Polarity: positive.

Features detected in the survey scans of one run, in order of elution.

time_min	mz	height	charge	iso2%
3.83	182.981	3.0e1	-	-
3.84	487.056	1.1e2	1	-
3.84	673.126	1.1e2	-	-
3.84	175.041	8.6e1	-	-
3.84	418.173	6.5e1	-	-
3.84	378.028	5.6e1	-	-
3.84	482.057	3.9e1	-	-
3.87	532.997	7.6e1	-	-
3.88	403.120	4.1e1	-	-
3.92	452.121	8.8e1	-	-
3.96	741.231	9.8e1	-	-
3.97	418.179	1.1e2	-	-
3.97	611.170	9.4e1	-	-
3.97	811.162	8.5e1	-	-
3.97	386.124	8.0e1	-	-
3.97	664.106	4.2e1	-	-
3.97	320.020	3.4e1	-	-
3.97	175.040	3.3e1	-	-
3.98	224.070	1.0e2	-	-
3.98	409.115	9.5e1	-	-
3.98	433.120	5.8e1	-	-
3.98	369.114	3.5e1	-	-
3.98	1196.293	2.9e1	-	-
3.99	338.015	5.8e1	-	-
4.01	538.195	9.4e1	1	-
4.01	189.130	5.0e1	-	-
4.01	149.100	4.5e1	-	-
4.02	225.152	6.4e1	-	-
4.02	409.188	4.9e1	-	-
4.02	161.137	3.5e1	-	-
4.02	163.113	3.5e1	-	-
4.03	432.278	7.7e1	-	-
4.03	191.038	3.7e1	-	-
4.05	787.240	4.3e1	-	-
4.07	154.995	3.6e1	-	-
4.10	102.016	4.2e1	-	-
4.11	128.953	8.6e1	-	-
4.14	111.021	6.5e1	-	-
4.14	111.983	3.7e1	-	-
4.17	102.017	3.9e1	-	-
4.17	207.064	3.9e1	-	-
4.18	218.106	4.8e1	-	-
4.19	706.049	5.8e1	-	-
4.19	209.045	5.0e1	-	-
4.19	341.054	4.2e1	-	-
4.20	192.044	6.1e1	-	-
4.20	180.042	5.3e1	-	-
4.20	675.094	3.8e1	-	-
4.20	229.976	3.5e1	-	-
4.26	434.114	4.4e1	-	-
4.26	648.087	3.2e1	-	-
4.27	127.042	8.0e1	-	-
4.28	231.054	7.1e1	-	-
4.28	417.075	7.1e1	-	-
4.28	377.055	6.2e1	-	-
4.28	376.053	5.4e1	-	-
4.28	361.092	5.0e1	-	-
4.29	110.019	3.0e1	-	-
4.30	449.111	1.1e2	-	-
4.30	158.005	1.1e2	-	-
4.34	235.557	6.8e1	-	-
4.34	237.195	5.8e1	-	-
4.36	575.182	7.0e1	1	-
4.36	741.241	4.5e1	-	-
4.38	520.339	3.4e1	-	-
4.38	109.068	3.3e1	-	-
4.38	189.128	3.0e1	-	-
4.40	444.306	4.3e1	-	-
4.42	141.961	8.6e1	-	-
4.42	512.213	6.3e1	-	-
4.44	219.104	4.7e1	-	-
4.44	111.985	3.0e1	-	-
4.45	422.027	4.7e1	-	-
4.46	205.046	8.9e1	-	-
4.46	536.993	3.6e1	-	-
4.46	455.040	3.6e1	-	-
4.46	118.034	3.0e1	-	-
4.46	452.036	7.9e1	1	21
4.46	177.051	4.5e1	-	-
4.46	154.989	3.9e1	-	-
4.47	412.224	3.3e1	-	-
4.49	154.994	4.0e1	-	-
4.54	411.161	3.5e1	-	-
4.55	225.154	1.2e2	-	-
4.55	441.124	8.2e1	-	-
4.55	123.084	3.0e1	-	-
4.56	189.129	4.4e1	-	-
4.56	183.142	3.2e1	-	-
4.57	165.128	4.6e1	-	-
4.59	674.121	4.3e1	-	-
4.60	582.184	3.9e1	-	-
4.61	632.093	8.1e1	-	-
4.61	528.066	7.5e1	-	-
4.63	961.406	3.0e1	-	-
4.66	503.195	7.5e1	-	-
4.68	540.254	5.0e1	-	-
4.68	111.987	3.3e1	-	-
4.69	219.104	8.0e1	-	-
4.71	783.315	5.2e1	-	-
4.72	410.035	4.1e1	-	-
4.73	374.147	8.6e1	-	-
4.77	154.991	4.5e1	-	-
4.77	111.982	3.0e1	-	-
4.79	112.017	3.5e1	-	-
4.79	436.191	7.3e1	-	-
4.79	450.203	4.1e1	-	-
4.79	325.110	3.9e1	-	-
4.80	355.119	5.7e1	1	-
4.81	130.010	6.2e1	-	-
4.88	229.979	7.5e1	-	-
4.88	413.020	7.4e1	-	-
4.88	619.082	6.4e1	1	-
4.88	426.165	6.2e1	-	-
4.88	720.123	5.8e1	-	-
4.88	440.011	4.8e1	-	-
4.89	1079.178	8.7e1	-	-
4.89	327.072	6.3e1	-	-
4.89	601.067	5.5e1	-	-
4.89	665.137	5.1e1	-	-
4.89	803.136	4.2e1	-	-
4.89	541.120	4.1e1	-	-
4.89	1072.185	3.6e1	-	-
4.89	335.064	3.2e1	-	-
4.90	1385.306	1.1e2	1	-
4.90	513.099	9.6e1	-	-
4.90	1059.164	9.5e1	-	-
4.90	700.161	9.2e1	-	-
4.90	1073.188	8.3e1	-	-
4.90	383.112	7.0e1	-	-
4.90	1038.288	5.9e1	1	-
4.90	369.101	5.4e1	-	-
4.90	1019.237	5.1e1	-	-
4.90	1399.257	4.7e1	-	-
4.90	696.181	4.6e1	1	-
4.90	695.161	4.2e1	-	-
4.90	664.131	3.8e1	-	-
4.90	743.094	3.2e1	-	-
4.90	1021.246	2.9e1	-	-
4.90	815.162	1.1e2	-	-
4.90	987.213	1.1e2	-	-
4.90	412.015	7.6e1	-	-
4.90	738.101	6.8e1	-	-
4.90	704.148	6.6e1	-	-
4.90	503.128	6.6e1	-	-
4.90	531.118	5.3e1	-	-
4.90	355.067	4.9e1	-	-
4.90	696.162	3.8e1	-	-
4.91	257.107	9.4e1	-	-
4.91	240.100	6.3e1	-	-
4.91	147.046	6.1e1	-	-
4.91	545.130	6.0e1	-	-
4.91	464.218	5.9e1	-	-
4.91	326.064	5.3e1	-	-
4.91	589.121	4.9e1	-	-
4.91	331.122	4.1e1	-	-
4.91	396.029	4.1e1	-	-
4.91	783.210	3.4e1	-	-
4.92	457.117	1.1e2	1	-
4.92	257.104	8.9e1	-	-
4.92	179.071	8.2e1	-	-
4.92	812.159	5.6e1	-	-
4.92	472.072	4.7e1	-	-
4.92	419.154	4.3e1	-	-
4.92	817.160	4.1e1	-	-
4.92	137.062	3.1e1	-	-
4.94	472.065	5.3e1	-	-
4.94	365.170	3.3e1	-	-
4.96	561.163	7.2e1	-	-
4.96	416.141	6.4e1	-	-
4.96	254.089	6.8e1	-	-
4.96	890.109	5.4e1	-	-
4.96	132.052	4.2e1	-	-
4.97	225.077	1.2e2	-	-
4.97	394.008	7.6e1	-	-
4.97	372.129	7.3e1	-	-
4.97	207.419	6.1e1	-	-
4.98	703.147	1.1e2	-	-
4.98	733.097	7.9e1	-	-
4.98	739.095	5.6e1	-	-
4.98	730.094	5.6e1	-	-
4.98	1059.174	3.9e1	-	-
4.98	860.139	3.0e1	-	-
4.98	681.170	2.9e1	-	-
4.99	207.482	3.8e1	-	-
5.01	114.040	3.9e1	-	-
5.03	178.040	5.2e1	-	-
5.06	154.992	4.7e1	-	-
5.07	182.193	7.7e1	-	-
5.07	191.039	4.5e1	-	-
5.08	158.004	9.5e1	-	-
5.08	128.954	7.4e1	-	-
5.08	718.283	3.0e1	-	-
5.12	559.208	3.8e1	-	-
5.12	573.282	3.5e1	-	-
5.12	612.120	2.9e1	-	-
5.12	111.984	3.6e1	-	-
5.20	384.145	2.9e1	-	-
5.21	222.101	5.8e1	-	-
5.21	437.070	3.4e1	-	-
5.23	188.112	3.6e1	-	-
